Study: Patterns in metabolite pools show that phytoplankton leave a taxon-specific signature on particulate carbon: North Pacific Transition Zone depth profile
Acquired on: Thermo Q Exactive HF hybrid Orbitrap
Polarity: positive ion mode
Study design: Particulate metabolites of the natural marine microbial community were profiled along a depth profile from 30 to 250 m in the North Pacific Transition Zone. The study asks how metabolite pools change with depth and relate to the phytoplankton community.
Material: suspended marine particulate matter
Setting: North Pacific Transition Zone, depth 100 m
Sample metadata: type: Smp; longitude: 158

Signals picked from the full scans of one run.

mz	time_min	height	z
129.066	10.13	1.6e6	1
88.113	10.20	6.9e6	1
149.109	10.20	2.0e5	-
236.149	10.23	6.7e5	1
125.071	10.27	3.3e5	-
84.064	10.30	3.8e5	-
212.095	10.33	7.2e7	1
159.076	10.41	1.8e5	-
101.071	10.42	4.8e5	-
110.072	10.42	2.3e5	-
71.038	10.58	1.7e5	-
90.055	10.61	1.9e5	-
176.128	10.62	2.7e6	1
337.051	10.72	3.1e5	-
192.123	10.72	2.3e5	-
74.097	10.76	3.4e6	1
554.557	10.76	2.8e5	-
449.049	10.76	1.8e5	-
336.053	10.78	1.3e6	-
84.081	10.78	5.8e5	-
447.052	10.78	5.3e5	-
714.565	10.78	3.2e5	-
720.056	10.78	2.5e5	-
416.556	10.78	2.4e5	-
175.108	10.78	2.2e5	-
339.048	10.79	5.4e5	-
444.057	10.81	1.6e6	1
499.057	10.81	1.1e6	1
342.044	10.81	8.6e5	-
252.144	10.81	7.8e5	1
442.060	10.81	5.1e5	-
417.555	10.81	4.9e5	-
552.559	10.81	3.2e5	-
421.549	10.81	3.0e5	-
495.063	10.81	2.9e5	-
869.081	10.81	2.1e5	-
713.067	10.82	2.2e7	1
711.070	10.82	1.9e7	1
717.061	10.82	9.8e6	1
709.073	10.82	9.0e6	1
552.060	10.82	3.1e6	-
554.057	10.82	2.6e6	1
551.062	10.82	2.2e6	-
446.054	10.82	1.9e6	-
116.119	10.82	1.4e6	1
607.060	10.82	1.1e6	1
418.553	10.82	7.0e5	-
419.552	10.82	6.8e5	-
186.160	10.82	5.7e5	1
420.550	10.82	5.0e5	-
283.050	10.82	5.0e5	-
365.550	10.82	4.3e5	-
312.547	10.82	3.3e5	-
472.555	10.82	2.9e5	-
269.125	10.82	2.6e5	-
115.123	10.82	2.6e5	-
656.070	10.82	2.1e5	-
711.569	10.82	2.1e5	-
471.557	10.82	2.0e5	-
473.554	10.82	1.9e5	-
394.049	10.82	1.7e5	-
104.107	10.84	1.2e7	1
553.059	10.84	3.0e6	-
338.050	10.84	2.9e6	-
707.076	10.84	2.2e6	1
177.044	10.84	2.1e6	-
716.062	10.84	2.0e6	-
179.041	10.84	2.0e6	-
550.063	10.84	1.2e6	-
874.074	10.84	1.1e6	1
873.075	10.84	1.1e6	-
605.063	10.84	1.0e6	-
606.062	10.84	1.0e6	-
872.077	10.84	9.5e5	-
285.047	10.84	8.1e5	-
101.108	10.84	8.0e5	-
87.092	10.84	6.9e5	-
181.038	10.84	6.5e5	-
871.078	10.84	6.3e5	-
130.098	10.84	5.9e5	-
604.065	10.84	5.7e5	-
287.044	10.84	5.6e5	-
877.069	10.84	4.5e5	1
870.080	10.84	4.3e5	-
395.047	10.84	4.2e5	-
99.092	10.84	4.1e5	-
549.065	10.84	4.1e5	-
603.066	10.84	4.1e5	-
713.566	10.84	3.6e5	-
723.052	10.84	3.1e5	1
144.113	10.84	3.1e5	-
310.550	10.84	2.6e5	-
712.568	10.84	2.6e5	-
662.061	10.84	2.6e5	1
313.546	10.84	2.5e5	-
126.103	10.84	2.3e5	-
344.041	10.84	2.3e5	-
111.092	10.84	2.2e5	-
103.087	10.84	2.1e5	-
172.144	10.84	2.1e5	-
367.547	10.84	2.1e5	-
551.561	10.84	2.1e5	-
873.574	10.84	2.0e5	1
821.070	10.84	2.0e5	-
134.118	10.84	1.9e5	-
73.077	10.86	1.1e6	-
85.077	10.86	6.7e5	-
128.118	10.86	4.6e5	-
151.087	10.86	2.7e5	-
341.045	10.86	2.5e5	-
121.076	10.86	1.9e5	-
139.098	10.86	1.9e5	-
164.128	10.86	1.8e5	-
443.058	10.86	1.8e5	-
115.087	10.86	1.6e5	-
71.061	10.87	1.3e6	-
60.064	10.87	8.3e5	-
86.072	10.87	4.9e5	-
60.058	10.87	2.4e5	-
610.056	10.92	2.1e5	-
819.073	10.92	2.0e5	-
579.560	10.92	1.7e5	-
104.082	10.93	1.8e5	-
503.051	10.97	4.1e5	-
393.050	10.98	8.2e5	-
391.053	10.98	8.2e5	-
71.038	10.98	2.0e5	-
363.553	10.98	1.8e5	-
340.047	11.00	2.2e6	-
721.055	11.00	1.2e6	-
497.060	11.00	8.5e5	-
876.071	11.00	7.6e5	-
660.063	11.00	3.9e5	-
364.552	11.00	3.5e5	-
389.056	11.00	3.3e5	-
392.052	11.00	2.7e5	-
580.558	11.00	1.8e5	-
448.051	11.01	1.2e6	-
450.048	11.01	4.1e5	-
311.548	11.01	3.6e5	-
658.067	11.01	3.5e5	-
366.549	11.01	3.5e5	-
553.558	11.01	3.1e5	-
289.041	11.01	2.1e5	-
578.562	11.01	1.8e5	-
179.074	11.05	5.0e5	1
132.077	11.08	2.0e6	1
198.011	11.08	7.5e5	-
200.008	11.08	2.4e5	-
212.095	11.09	3.7e7	1
87.092	11.09	3.9e5	-
156.984	11.09	2.2e5	-
230.096	11.09	2.1e5	-
176.092	11.11	1.1e6	1
93.074	11.12	3.6e6	1
90.056	11.12	5.0e5	-
159.076	11.14	4.0e5	1
80.948	11.14	3.5e5	-
129.066	11.14	1.9e5	-
111.056	11.15	2.8e5	-
84.081	11.18	6.9e5	-
157.074	11.20	4.8e6	1
258.110	11.20	1.6e6	1
111.069	11.20	1.4e6	1
156.077	11.20	5.4e5	-
110.072	11.20	3.5e5	-
179.056	11.20	2.5e5	-
62.061	11.23	1.5e7	-
80.948	11.25	3.1e5	-
218.139	11.34	4.9e5	1
88.076	11.34	3.2e5	-
273.148	11.36	7.2e5	1
111.056	11.41	2.9e5	-
63.064	11.45	4.5e5	-
206.102	11.45	4.2e5	1
190.108	11.45	2.1e5	1
423.183	11.47	1.6e5	-
312.041	11.48	1.2e6	-
198.124	11.48	3.8e5	1
373.093	11.48	1.9e5	-
169.986	11.48	1.8e5	-
124.087	11.50	8.0e5	-
90.092	11.50	5.5e5	-
126.022	11.50	4.9e5	-
209.048	11.58	6.7e5	1
130.047	11.58	3.8e5	-
194.118	11.58	3.1e5	-
101.071	11.62	5.6e5	-
131.118	11.62	1.7e5	-
213.123	11.62	1.6e5	1
171.113	11.64	1.4e6	-
186.124	11.64	3.5e5	-
99.056	11.64	3.2e5	-
125.082	11.64	2.3e5	-
377.146	11.65	3.5e6	-
372.190	11.65	2.6e6	-
102.128	11.65	2.0e6	1
130.050	11.65	1.6e6	1
588.234	11.65	6.5e5	1
416.216	11.65	6.4e5	-
126.066	11.65	6.0e5	-
376.142	11.65	4.9e5	-
371.187	11.65	3.2e5	-
400.244	11.65	2.1e5	-
276.196	11.65	2.1e5	-
178.123	11.65	1.9e5	-
165.114	11.65	1.6e5	-
147.076	11.67	2.4e6	1
84.045	11.67	3.4e5	-
194.085	11.69	2.4e5	-
118.123	11.69	2.3e5	-
435.104	11.70	2.7e5	-
333.129	11.78	3.3e5	1
90.055	11.84	3.6e5	-
292.036	11.87	3.1e5	1
104.071	11.90	9.6e5	1
88.113	11.98	2.8e6	1
80.948	11.98	3.4e5	-
106.050	12.04	2.3e5	-
88.040	12.09	2.8e5	-
105.043	12.09	1.9e5	-
148.060	12.10	3.4e6	1
234.077	12.10	2.0e6	1
445.165	12.12	2.0e5	1
76.040	12.15	5.9e5	-
109.076	12.15	2.1e5	-
111.056	12.17	3.1e5	1
353.056	12.21	5.3e6	1
564.144	12.21	1.3e6	1
375.038	12.21	7.6e5	1
141.047	12.21	2.7e5	1
126.103	12.21	1.7e5	-
397.020	12.23	3.3e5	1
64.016	12.24	3.8e5	-
74.061	12.24	1.8e5	-
95.061	12.29	2.4e6	-
112.087	12.29	1.1e6	-
175.071	12.29	3.3e5	-
176.103	12.29	2.7e5	-
159.077	12.29	1.6e5	-
282.279	12.31	3.1e5	-
383.218	12.49	2.0e5	-
148.060	12.51	9.0e6	1
377.146	12.51	2.5e6	-
130.050	12.51	2.0e6	1
372.190	12.51	1.2e6	-
84.045	12.51	1.1e6	1
61.040	12.51	9.8e5	-
588.233	12.51	6.1e5	1
102.055	12.51	4.2e5	-
338.342	12.51	4.1e5	1
376.142	12.51	3.5e5	-
192.024	12.51	2.8e5	-
435.105	12.51	2.5e5	-
250.051	12.51	2.5e5	-
239.139	12.51	2.3e5	-
171.076	12.51	1.8e5	-
184.073	12.52	3.4e5	-
88.076	12.55	3.4e5	-
175.083	12.60	5.6e5	1
134.045	12.75	2.3e5	1
84.064	12.94	2.9e5	-
312.041	12.96	7.7e5	-
292.036	12.96	2.7e5	-
296.046	12.98	5.9e5	-
128.954	12.99	3.3e5	-
167.023	13.24	2.7e5	-
189.005	13.24	2.6e5	-
243.059	13.24	2.0e5	1
63.064	13.25	2.8e5	-
273.148	13.27	3.1e5	1
97.992	13.41	3.7e5	-
173.031	13.44	4.0e5	-
216.995	13.45	2.8e5	-
62.061	13.67	1.0e7	1
97.992	13.67	3.9e5	-
80.948	13.70	2.2e5	-
130.967	13.78	1.7e5	-
84.064	13.95	2.8e5	-
97.992	14.27	4.4e5	-
202.922	14.29	2.2e5	-
62.982	14.35	2.3e5	-
128.954	14.38	8.3e5	-
180.044	14.43	4.0e5	1
139.018	14.44	1.5e6	-
142.939	14.49	4.1e5	-
164.921	14.49	3.7e5	-
262.888	14.49	2.3e5	-
354.026	14.49	1.9e5	-
183.965	14.49	1.7e5	-
369.051	14.50	1.8e5	1
353.936	14.53	2.1e6	-
355.934	14.53	1.0e6	-
292.014	14.53	3.3e5	-
116.144	14.56	2.0e6	1
265.003	14.56	6.0e5	-
260.001	14.56	3.5e5	1
252.977	14.56	2.2e5	-
130.159	14.58	2.5e5	-
333.968	14.58	2.3e5	-
822.991	14.59	3.1e6	1
765.494	14.59	7.8e5	1
690.971	14.59	2.5e5	-
765.994	14.59	1.7e5	1
230.995	14.61	4.8e6	1
650.501	14.61	5.6e5	1
345.989	14.61	3.0e5	-
711.991	14.61	2.9e5	-
596.996	14.61	2.6e5	-
134.027	14.61	2.4e5	-
116.001	14.61	2.1e5	-
366.909	14.61	2.1e5	-
824.490	14.61	1.7e5	1
133.028	14.62	3.2e7	1
248.022	14.62	2.4e7	1
593.003	14.62	1.1e7	1
363.015	14.62	1.1e7	-
478.010	14.62	9.6e6	1
707.997	14.62	7.9e6	1
365.011	14.62	1.5e6	-
575.977	14.62	1.2e6	1
460.983	14.62	7.6e5	1
880.488	14.62	7.2e5	1
249.020	14.62	4.5e5	-
535.507	14.62	2.5e5	1
134.025	14.62	2.2e5	-
481.904	14.62	2.2e5	-
823.491	14.62	1.8e5	-
364.013	14.65	3.6e5	-
178.123	14.65	2.0e5	-
130.967	14.69	2.6e5	-
292.942	14.75	1.9e5	-
268.014	14.79	5.7e5	-
84.064	14.84	3.1e5	-
237.911	14.98	2.9e5	-
144.982	14.99	1.3e7	-
146.980	14.99	5.9e6	-
250.988	14.99	5.1e6	-
190.957	15.01	2.6e5	-
145.986	15.06	5.8e5	-
147.984	15.06	2.7e5	-
112.087	15.12	2.7e5	-
188.958	15.17	2.7e5	-
88.076	15.23	2.5e5	-
233.915	15.28	1.4e6	-
235.913	15.28	1.3e6	-
103.956	15.31	2.5e5	-
88.076	15.45	3.0e5	-
97.992	15.45	2.3e5	-
84.064	16.45	2.6e5	-
119.090	16.77	3.8e5	-
312.041	16.92	3.5e5	1
296.046	17.89	1.1e6	-
175.119	17.89	5.1e5	-
183.965	18.27	1.9e5	-
338.924	18.55	1.8e5	-
142.939	18.69	5.4e5	-
262.888	18.83	3.5e5	-
257.153	18.92	1.7e5	-
240.957	19.15	2.5e5	-
164.921	19.22	4.5e5	-
239.923	19.22	2.1e5	-
257.933	19.42	5.4e5	-
284.870	19.42	2.2e5	-
60.056	19.61	2.3e5	-
234.077	19.63	6.7e5	1
74.097	20.15	2.1e6	-
62.982	20.40	3.0e5	-
180.045	20.45	3.8e5	-
139.018	20.78	2.0e6	-
203.956	21.20	3.1e5	-
137.984	21.21	3.6e5	-
118.065	21.28	3.4e5	-
136.950	21.28	1.6e5	-
162.929	21.43	2.8e5	-
202.922	21.58	5.6e5	-
218.896	21.59	1.7e5	-
144.928	21.67	9.7e5	-
268.894	21.67	3.1e5	-
308.886	21.67	1.6e5	-
250.892	21.73	2.5e5	-
130.967	21.92	4.2e5	-
118.086	21.94	6.5e6	-
132.965	21.94	1.9e5	-
128.954	21.95	3.8e7	-
62.982	21.95	8.0e6	-
64.016	21.95	4.3e6	1
168.946	21.95	3.5e6	-
105.043	21.95	1.3e6	-
106.972	21.95	8.5e5	-
78.956	21.95	2.5e5	-
104.009	21.95	1.7e5	-
87.056	21.97	1.5e6	-
